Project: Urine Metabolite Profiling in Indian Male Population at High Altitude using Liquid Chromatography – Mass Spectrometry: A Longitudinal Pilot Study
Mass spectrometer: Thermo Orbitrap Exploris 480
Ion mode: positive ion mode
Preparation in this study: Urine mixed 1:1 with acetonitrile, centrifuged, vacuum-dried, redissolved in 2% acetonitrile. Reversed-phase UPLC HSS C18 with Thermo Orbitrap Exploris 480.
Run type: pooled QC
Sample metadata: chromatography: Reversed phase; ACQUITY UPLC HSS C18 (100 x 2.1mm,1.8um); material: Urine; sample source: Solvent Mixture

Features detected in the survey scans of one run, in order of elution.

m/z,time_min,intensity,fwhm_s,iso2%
403.1606,5.14,2.1e6,6,-
344.2285,5.16,1.3e7,4,-
344.2074,5.16,6.8e6,7,-
225.1237,5.16,5.4e6,5,-
327.2019,5.16,4.6e6,4,-
244.1315,5.16,3.8e6,5,-
209.1175,5.16,2.8e6,16,-
401.2038,5.16,2.8e6,4,-
119.0857,5.16,2.7e6,5,-
230.1027,5.16,2.6e6,5,-
330.1917,5.16,2.2e6,6,-
304.0490,5.18,4.7e6,4,-
566.2274,5.18,3.9e6,4,-
507.2445,5.18,3.8e6,4,-
244.1545,5.18,2.7e6,3,-
360.1771,5.18,2.5e6,4,-
344.1822,5.18,2.5e6,5,-
422.2029,5.18,2.4e6,12,-
225.0616,5.19,4.5e6,4,-
245.1498,5.19,2.8e6,4,-
381.1767,5.19,2.3e6,3,-
303.1014,5.19,2.1e6,3,-
136.0758,5.21,1.5e7,3,-
342.1917,5.21,8.0e6,5,-
390.1402,5.21,4.3e6,5,-
269.1499,5.21,2.7e6,6,-
131.0533,5.22,1.5e7,3,-
219.1131,5.24,1.4e7,5,-
101.0710,5.24,8.3e6,6,-
220.0971,5.24,7.0e6,7,-
226.3708,5.24,6.5e6,7,-
793.3409,5.24,2.4e6,4,-
847.2580,5.24,2.2e6,5,-
285.1448,5.24,2.0e6,7,-
310.1766,5.26,6.9e6,7,-
329.2076,5.26,6.2e6,5,-
393.1525,5.26,5.9e6,8,-
236.1649,5.26,5.1e6,4,-
525.1947,5.26,2.8e6,4,-
436.2086,5.26,2.8e6,4,-
